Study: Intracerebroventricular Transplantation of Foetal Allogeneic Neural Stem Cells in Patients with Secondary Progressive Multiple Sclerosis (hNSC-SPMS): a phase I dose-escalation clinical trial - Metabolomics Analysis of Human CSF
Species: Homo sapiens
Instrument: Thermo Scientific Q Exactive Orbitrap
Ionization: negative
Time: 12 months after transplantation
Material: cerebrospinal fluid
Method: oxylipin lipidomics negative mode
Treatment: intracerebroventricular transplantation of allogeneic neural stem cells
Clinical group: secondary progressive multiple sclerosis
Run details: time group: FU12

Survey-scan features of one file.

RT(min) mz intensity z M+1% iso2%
2.42 331.934 2.6e4 - - -
2.42 290.941 2.6e4 - - -
2.42 387.098 2.5e4 - - -
2.42 431.986 2.3e4 - - -
2.42 269.034 2.3e4 - - -
2.43 447.064 4.1e4 - - -
2.43 730.180 2.5e4 - - -
2.43 210.950 2.5e4 - - -
2.43 300.026 1.4e5 - - -
2.43 313.120 1.2e5 - - -
2.43 301.024 1.1e5 - - -
2.43 227.129 5.4e4 - - -
2.43 405.926 4.4e4 - - -
2.43 353.014 3.4e4 - - -
2.43 335.102 2.6e4 - - -
2.43 263.009 2.6e4 - - -
2.43 160.998 2.5e4 - - -
2.43 335.917 2.2e4 - - -
2.44 146.922 6.3e4 - - -
2.44 403.198 2.2e4 - - -
2.45 270.079 1.5e5 1 18 -
2.45 269.130 2.2e4 - - -
2.45 327.974 5.8e4 - - -
2.45 253.217 2.9e4 - - -
2.46 187.133 5.9e4 - - -
2.46 355.969 2.9e4 - - -
2.47 201.113 1.7e5 1 12 -
2.47 223.094 2.6e4 - - -
2.48 301.006 1.6e5 - - -
2.48 181.897 4.0e4 - - -
2.48 285.090 3.4e4 - - -
2.48 289.906 2.8e4 - - -
2.48 302.005 2.7e4 - - -
2.50 159.102 1.1e5 - - -
2.50 583.257 8.1e4 - - -
2.50 228.160 7.7e4 - - -
2.50 239.129 2.8e4 - - -
2.50 375.025 2.4e4 - - -
2.51 175.959 3.1e4 - - -
2.52 301.024 7.0e4 - - -
2.53 300.026 9.1e4 - - -
2.53 405.926 2.3e4 - - -
2.54 146.922 6.2e4 - - -
2.54 661.998 2.8e4 - - -
2.57 237.044 3.1e4 - - -
2.57 586.982 2.3e4 - - -
2.58 417.213 3.9e4 - - -
2.59 313.120 3.2e5 1 19 -
2.59 172.829 4.0e4 - - -
2.59 335.102 3.8e4 - - -
2.60 253.955 8.1e4 - - -
2.60 411.239 5.4e4 - - -
2.60 307.856 3.8e4 - - -
2.61 142.050 2.3e4 - - -
2.61 204.966 2.2e4 - - -
2.61 487.255 5.5e4 - - -
2.62 435.146 5.7e4 - - -
2.63 235.926 1.4e5 - - -
2.64 371.190 1.3e5 1 21 -
2.64 271.156 5.2e4 - - -
2.65 375.933 4.7e4 - - -
2.65 281.950 3.4e4 - - -
2.65 182.921 2.4e4 - - -
2.65 287.045 3.3e5 - - -
2.65 242.038 2.1e5 - - -
2.65 211.046 1.7e5 - - -
2.65 243.036 1.6e5 - - -
2.65 365.904 9.2e4 1 26 75
2.65 168.999 8.8e4 - - -
2.65 385.962 6.8e4 - - -
2.65 340.964 6.7e4 - - -
2.65 151.988 5.0e4 - - -
2.65 277.016 4.1e4 - - -
2.65 288.044 3.8e4 - - -
2.65 152.985 3.3e4 - - -
2.65 152.967 3.1e4 - - -
2.65 289.041 2.8e4 - - -
2.65 485.978 2.7e4 - - -
2.65 330.935 2.3e4 - - -
2.67 156.998 3.6e4 - - -
2.67 164.071 2.5e4 - - -
2.67 178.993 2.5e4 - - -
2.68 215.129 1.2e5 - - -
2.68 164.930 3.6e4 - - -
2.69 127.039 3.1e4 - - -
2.70 335.102 7.4e4 - - -
2.70 660.001 3.1e4 - - -
2.72 339.182 3.9e4 - - -
2.72 231.931 3.8e4 - - -
2.72 437.162 2.6e4 - - -
2.73 193.099 3.3e5 1 9 -
2.73 179.936 4.6e4 - - -
2.73 240.064 4.5e4 - - -
2.73 353.118 3.2e4 - - -
2.74 146.922 6.3e4 - - -
2.75 373.141 3.5e4 - - -
2.76 431.229 1.0e5 1 26 -
2.76 245.083 3.7e4 - - -
2.78 397.206 8.3e4 1 26 -
2.81 178.977 1.4e5 - - -
2.81 146.922 6.5e4 - - -
2.81 239.949 4.6e4 - - -
2.81 310.164 4.1e4 - - -
2.81 237.044 3.2e4 - - -
2.81 775.680 3.0e4 - - -
2.82 103.919 7.4e4 - - -
2.82 152.978 6.0e4 - - -
2.82 320.887 3.6e4 - - -
2.82 166.050 2.4e4 - - -
2.82 226.987 6.7e4 - - -
2.83 187.941 2.6e4 - - -
2.85 300.026 1.6e5 - - -
2.85 301.024 1.1e5 - - -
2.85 225.007 1.0e5 - - -
2.85 345.032 4.8e4 - - -
2.85 353.014 4.1e4 - - -
2.85 355.011 2.6e4 - - -
2.85 367.014 3.7e4 - - -
2.85 212.916 2.7e4 - - -
2.85 150.982 2.4e4 - - -
2.86 127.039 2.8e4 - - -
2.87 251.096 2.8e4 - - -
2.88 437.162 7.5e4 1 22 -
2.88 250.982 3.1e4 - - -
2.89 339.920 3.1e4 - - -
2.89 219.845 2.8e4 - - -
2.89 180.973 1.1e5 - - -
2.89 205.988 3.9e4 - - -
2.89 257.914 3.3e4 - - -
2.90 322.000 2.3e4 - - -
2.92 183.912 3.7e4 - - -
2.92 116.920 3.3e4 - - -
2.92 136.862 2.5e4 - - -
2.93 146.922 6.0e4 - - -
2.93 127.039 2.8e4 - - -
2.93 179.071 3.3e4 - - -
2.95 221.082 2.0e5 1 11 -
2.95 209.082 2.3e4 - - -
2.96 204.980 2.3e4 - - -
2.96 267.114 6.7e4 - - -
2.97 255.103 4.5e4 - - -
2.98 273.171 5.7e4 - - -
2.98 304.040 3.4e4 - - -
2.98 199.134 8.4e4 - - -
2.99 150.915 3.0e4 - - -
2.99 127.039 2.9e4 - - -
3.00 473.240 3.9e4 - - -
3.00 221.983 4.9e4 - - -
3.01 304.965 2.4e4 - - -
3.02 171.138 2.6e4 - - -
3.02 377.004 2.4e4 - - -
3.03 302.005 8.2e4 - - -
3.03 303.003 5.5e4 - - -
3.03 347.012 4.9e4 - - -
3.03 289.070 3.2e4 - - -
3.03 613.360 2.8e4 - - -
3.03 282.995 4.7e4 - - -
3.04 211.134 3.3e4 - - -
3.04 127.039 2.5e4 - - -
3.05 267.114 1.7e5 1 16 -
3.05 281.137 3.8e4 - - -
3.05 299.187 3.5e4 - - -
3.05 218.119 2.4e4 - - -
3.07 317.197 3.4e4 - - -
3.08 375.025 2.0e5 1 29 17
3.08 229.144 1.4e5 1 12 -
3.08 357.014 9.9e4 1 25 -
3.08 567.318 2.3e4 - - -
3.09 251.127 2.4e4 - - -
3.09 287.045 2.3e4 - - -
3.10 439.153 3.6e4 - - -
3.10 403.946 3.5e5 1 22 42
3.10 315.058 2.2e5 - - -
3.10 413.975 1.4e5 1 25 -
3.10 351.035 1.1e5 1 22 46
3.10 291.016 7.7e4 - - -
3.10 385.022 5.1e4 - - -
3.10 316.057 4.3e4 - - -
3.10 368.977 3.8e4 - - -
3.10 317.055 2.7e4 - - -
3.10 439.923 2.6e4 - - -
3.11 300.043 4.6e4 - - -
3.11 327.135 2.4e4 - - -
3.12 195.102 1.4e5 - - -
3.12 261.075 6.3e4 - - -
3.12 511.292 3.4e4 - - -
3.12 359.022 2.5e4 - - -
3.12 237.113 5.1e4 - - -
3.12 395.190 2.6e4 - - -
3.13 146.922 6.4e4 - - -
3.13 249.113 6.2e4 - - -
3.14 464.302 2.9e4 - - -
3.15 221.118 1.1e5 1 12 -
3.15 218.119 4.3e4 - - -
3.15 252.107 2.7e4 - - -
3.16 289.106 3.3e4 - - -
3.20 223.134 2.4e5 1 15 -
3.20 473.240 8.8e4 1 26 -
3.20 427.234 5.8e4 - - -
3.21 315.182 7.9e4 - - -
